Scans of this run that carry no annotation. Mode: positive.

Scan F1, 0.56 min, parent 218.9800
218.983 100
190.988 18
200.972 17
134.999 3
162.993 3
172.978 2
153.009 1
182.961 1
116.988 1

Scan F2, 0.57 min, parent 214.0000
190.988 100
172.978 11
128.019 11
187.983 8
162.994 8
130.016 5
185.985 5
190.953 4
208.954 4
172.943 4

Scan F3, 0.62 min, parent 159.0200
117.990 100
136.001 69
99.980 11
141.006 8
159.017 5
90.976 5

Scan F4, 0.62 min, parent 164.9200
164.920 100
101.025 12
100.024 6
119.036 5
147.091 3
83.014 2
142.035 2
118.035 2
119.019 1
124.042 1

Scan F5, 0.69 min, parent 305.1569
305.155 100
80.948 19
82.945 17
258.881 2
287.139 2
273.124 2
273.155 1
240.870 1
255.149 1
164.921 1

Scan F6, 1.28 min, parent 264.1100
144.065 100
246.112 17
190.071 14
218.117 5
246.150 4
200.106 3
202.122 3
134.081 3
228.102 3
137.060 3

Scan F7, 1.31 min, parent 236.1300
236.129 100
159.065 59
218.117 7
218.081 4
124.075 2
117.055 2
176.107 2
190.086 2
190.122 2
192.100 2

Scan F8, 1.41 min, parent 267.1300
249.123 100
231.113 23
249.088 21
221.128 17
203.118 14
250.105 14
205.133 10
163.085 8
221.092 7
205.097 6

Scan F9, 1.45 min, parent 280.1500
280.154 100
262.107 6
262.144 3
234.149 2
216.102 2
234.111 2
220.133 1
194.118 1
162.091 1
263.102 1

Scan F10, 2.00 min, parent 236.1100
159.065 100
218.117 25
218.081 11
200.107 7
190.085 5
190.122 5
117.054 4
218.151 4
208.096 4
172.112 3

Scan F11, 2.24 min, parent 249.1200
249.123 100
231.149 63
231.113 41
203.118 7
231.080 4
214.122 4
188.143 4
176.107 3
204.123 3
205.133 2

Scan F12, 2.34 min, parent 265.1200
265.118 100
247.108 50
247.144 22
229.097 13
203.118 8
219.115 7
221.128 7
248.091 7
201.104 4
220.097 3

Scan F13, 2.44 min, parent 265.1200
265.118 100
247.108 46
247.144 31
229.097 17
203.118 11
248.091 8
219.114 8
221.128 5
219.149 5
229.133 4

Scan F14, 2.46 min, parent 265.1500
247.108 100
247.144 80
229.098 30
248.091 19
219.114 18
203.118 18
219.149 14
221.129 11
229.134 11
247.037 10

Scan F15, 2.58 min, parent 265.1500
247.108 100
247.144 100
229.098 37
219.114 24
248.091 21
219.150 20
203.118 16
229.133 15
237.124 11
248.128 10

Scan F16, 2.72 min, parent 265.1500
247.108 100
229.097 57
247.144 50
248.091 14
229.132 10
219.115 8
203.118 8
219.150 7
230.081 6
201.104 4

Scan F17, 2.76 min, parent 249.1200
231.113 100
249.123 91
203.119 9
216.089 6
231.146 5
232.097 5
188.093 4
205.133 3
204.102 3
214.086 2

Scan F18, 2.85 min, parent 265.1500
247.144 100
247.108 98
229.098 29
237.123 26
219.115 20
203.118 20
219.149 19
229.134 17
248.091 9
174.078 9

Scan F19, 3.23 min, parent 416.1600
381.117 100
363.107 84
335.112 75
317.101 58
363.145 51
353.122 44
289.107 42
345.133 40
317.138 38
399.125 37

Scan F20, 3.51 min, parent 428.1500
393.117 100
393.156 74
347.112 72
375.144 69
375.106 68
411.121 57
329.138 52
329.101 48
347.150 46
365.121 45

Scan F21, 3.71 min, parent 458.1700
423.120 100
377.123 78
405.117 76
405.155 71
359.112 64
359.149 54
387.147 49
395.131 43
423.170 42
441.133 41

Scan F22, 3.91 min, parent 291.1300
291.133 100
245.128 83
215.118 45
273.123 42
124.075 31
274.107 19
259.107 14
246.112 13
228.102 8
230.119 6

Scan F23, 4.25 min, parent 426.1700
391.138 100
373.128 71
345.133 64
409.148 57
327.122 42
363.144 37
373.165 34
299.127 33
391.177 31
327.158 27

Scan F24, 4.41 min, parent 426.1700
391.138 100
409.146 62
345.132 59
373.127 56
363.143 46
373.165 37
327.122 37
299.127 33
391.177 31
327.159 27

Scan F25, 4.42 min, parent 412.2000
377.160 100
377.121 79
359.149 77
395.133 57
331.153 55
313.143 51
331.117 49
395.171 48
359.111 46
349.127 44

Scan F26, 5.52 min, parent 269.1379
251.126 100
269.136 87
137.096 71
205.122 70
223.132 57
233.117 46
163.111 35
251.163 35
191.106 32
109.065 30

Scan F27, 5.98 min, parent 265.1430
265.141 100
247.132 70
229.122 69
201.127 45
183.117 41
219.138 33
159.117 29
187.111 27
205.122 25
165.091 22

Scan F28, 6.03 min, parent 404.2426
404.239 100
344.221 79
135.080 16
95.085 4
93.070 3
107.085 3
95.049 3
121.065 3
386.229 2
109.065 2

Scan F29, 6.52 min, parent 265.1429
265.141 100
247.132 71
219.138 46
159.117 41
111.044 40
205.122 39
201.127 35
229.122 34
195.138 31
145.101 31

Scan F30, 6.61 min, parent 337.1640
337.162 100
319.153 71
273.148 46
301.143 44
301.179 35
107.085 33
291.160 32
171.117 30
109.065 29
245.153 27

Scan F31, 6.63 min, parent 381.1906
381.185 100
363.179 92
345.169 86
317.174 81
299.163 69
364.183 66
346.172 66
303.158 50
109.065 45
119.085 45

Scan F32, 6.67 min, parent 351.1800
351.177 100
287.163 62
333.169 62
315.158 52
334.170 32
119.085 31
145.101 31
333.205 31
159.117 30
269.153 30

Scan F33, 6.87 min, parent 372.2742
152.143 100
224.201 82
340.248 31
354.263 28
322.237 17
308.221 15
337.165 13
290.211 11
85.028 10
224.168 8

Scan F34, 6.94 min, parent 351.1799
351.177 100
333.169 67
315.158 60
287.163 53
107.086 45
123.080 43
269.153 42
334.169 38
145.101 37
119.085 36

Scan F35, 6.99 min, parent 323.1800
323.178 100
305.173 97
209.080 85
287.163 79
121.065 71
247.132 69
305.137 65
109.065 64
107.085 59
259.168 59

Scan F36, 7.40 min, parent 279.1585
279.157 100
261.147 46
233.153 24
215.143 21
149.023 21
219.137 20
145.101 19
159.117 19
243.137 18
107.085 18

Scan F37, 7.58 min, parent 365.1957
365.191 100
347.184 55
329.174 48
301.179 37
107.085 28
348.187 26
247.131 25
330.177 25
277.179 24
145.101 24

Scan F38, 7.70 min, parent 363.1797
363.177 100
345.169 45
299.163 23
327.158 20
345.206 20
317.175 20
95.085 18
157.101 17
159.116 17
109.101 16

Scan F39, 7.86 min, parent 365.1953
365.193 100
347.184 30
329.173 27
301.179 24
305.171 22
330.177 18
107.085 18
159.116 16
133.101 15
119.085 15

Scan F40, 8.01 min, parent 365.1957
365.193 100
347.185 74
301.179 43
329.174 40
348.186 32
119.085 29
107.085 28
283.169 27
329.211 26
133.101 26

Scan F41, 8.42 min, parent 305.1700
295.704 100
296.206 29
305.173 21
287.163 12
286.699 9
214.158 8
259.168 5
245.153 5
287.200 5
229.181 5

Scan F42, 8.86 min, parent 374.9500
301.899 100
220.983 27
222.981 26
374.952 8
357.206 4
339.194 2
107.085 2

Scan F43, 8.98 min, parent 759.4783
759.481 100
727.452 31
709.438 11
741.460 3
663.439 3
673.420 3
343.991 3
98.889 2
513.332 2
405.280 2

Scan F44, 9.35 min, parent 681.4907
681.490 100
473.351 27
509.329 16
256.205 13
229.182 12
214.159 9
459.337 6
601.262 5
637.239 4
455.243 4

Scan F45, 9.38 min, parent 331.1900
331.188 100
313.179 22
285.184 15
119.085 11
271.168 10
107.085 10
98.984 10
267.173 9
95.085 9
145.101 8

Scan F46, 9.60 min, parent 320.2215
109.101 100
285.184 98
303.195 96
81.070 94
320.225 65
123.117 63
239.161 59
127.075 58
95.085 47
113.060 45

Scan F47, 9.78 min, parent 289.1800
289.176 100
271.167 51
201.146 48
219.157 41
168.146 40
150.136 38
215.162 36
233.173 36
95.085 31
167.143 27

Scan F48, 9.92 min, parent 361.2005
361.197 100
107.085 57
109.101 54
95.085 45
81.070 40
105.070 39
329.174 38
119.085 35
159.116 35
145.101 34

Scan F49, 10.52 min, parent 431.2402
109.101 100
95.085 94
107.085 88
81.070 88
133.101 82
121.101 76
93.070 68
119.086 62
173.132 59
145.101 56

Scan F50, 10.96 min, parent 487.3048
207.101 100
487.299 96
107.085 73
109.101 58
95.085 52
81.070 52
133.101 44
93.070 41
263.164 41
121.101 39

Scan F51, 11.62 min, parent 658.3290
258.921 100
227.200 23
371.047 21
152.967 20
304.926 17
124.972 10
483.172 8
106.962 8
138.934 6
134.957 4

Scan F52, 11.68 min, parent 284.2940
284.294 100
116.972 10
239.148 9
133.086 5
89.060 5
88.076 4
148.112 4
134.096 4
102.091 3
120.080 3

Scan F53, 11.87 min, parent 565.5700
310.309 100
282.278 100
281.294 30
309.325 28
327.336 22
299.305 20
565.566 15

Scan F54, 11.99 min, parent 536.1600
299.061 100
167.055 26
149.045 18
344.976 15
415.036 13
281.050 12
359.028 9
239.094 8
91.057 8
283.029 7

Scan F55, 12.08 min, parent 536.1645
299.061 100
167.055 32
344.975 18
91.057 15
149.045 13
415.036 12
281.050 10
283.029 8
239.095 8
359.029 7

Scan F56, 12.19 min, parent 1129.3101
299.061 100
239.095 87
91.057 81
355.069 68
167.055 58
359.028 57
225.043 56
285.009 36
429.088 31
300.060 30

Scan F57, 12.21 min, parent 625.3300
122.957 100
180.962 94
78.967 45
308.294 22
136.972 18
104.946 16
152.967 13
198.972 13
182.978 12
106.962 10

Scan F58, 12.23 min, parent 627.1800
356.070 100
355.069 67
237.079 48
91.057 40
182.957 36
122.957 34
285.008 33
299.061 27
180.963 26
238.079 25

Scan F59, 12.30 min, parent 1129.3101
299.061 100
239.095 92
91.057 79
359.028 72
355.070 69
225.043 66
167.055 64
285.009 41
429.089 35
300.061 33

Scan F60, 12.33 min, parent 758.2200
299.061 100
359.028 38
91.057 36
167.055 33
239.094 25
225.043 21
344.976 16
149.045 15
355.069 13
415.036 13

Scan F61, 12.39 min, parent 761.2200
299.061 100
300.061 80
91.057 78
301.059 71
167.055 61
239.094 31
361.025 30
360.028 29
149.045 28
225.043 27

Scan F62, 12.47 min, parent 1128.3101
299.061 100
239.094 83
91.057 74
355.069 72
359.028 71
225.043 55
167.055 53
429.087 40
285.009 34
221.084 22

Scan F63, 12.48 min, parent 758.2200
299.061 100
359.028 37
167.055 31
239.094 25
91.057 21
149.045 19
225.043 19
344.976 15
355.069 15
415.036 14

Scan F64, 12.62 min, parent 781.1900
781.187 100
91.057 38
358.069 20
301.057 13
287.005 13
300.061 11
356.070 10
357.066 10
363.022 9
360.029 9

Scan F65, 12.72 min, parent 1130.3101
299.061 100
91.057 98
239.095 88
355.070 68
167.055 62
225.043 61
359.028 61
285.008 30
300.062 29
429.088 27

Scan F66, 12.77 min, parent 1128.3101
299.061 100
239.094 86
355.069 77
359.028 65
91.057 60
167.055 52
225.043 49
285.009 35
429.088 35
221.084 26

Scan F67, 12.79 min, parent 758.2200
299.061 100
359.028 38
167.055 32
239.094 24
91.057 23
225.042 20
149.045 19
344.976 15
355.069 14
415.036 13

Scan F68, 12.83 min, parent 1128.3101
299.061 100
239.095 89
355.070 76
91.057 73
359.028 66
225.042 57
167.055 56
285.009 39
429.089 34
221.084 27

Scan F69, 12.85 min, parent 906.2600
359.028 100
355.069 88
299.061 86
91.057 80
239.095 74
429.088 60
225.043 52
167.055 51
285.009 41
221.084 26

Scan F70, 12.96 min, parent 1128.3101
299.061 100
239.095 87
355.069 78
359.028 65
91.057 63
167.055 54
225.043 52
429.088 39
285.009 33
221.084 26

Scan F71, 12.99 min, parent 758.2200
299.061 100
359.028 38
167.055 35
91.057 33
239.094 25
225.042 20
149.045 15
355.069 15
344.976 15
415.036 13

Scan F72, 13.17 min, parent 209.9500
86.956 100
86.964 56
84.960 36
145.992 29
146.030 21
104.966 16
146.003 15
127.982 14
104.974 12
192.102 11
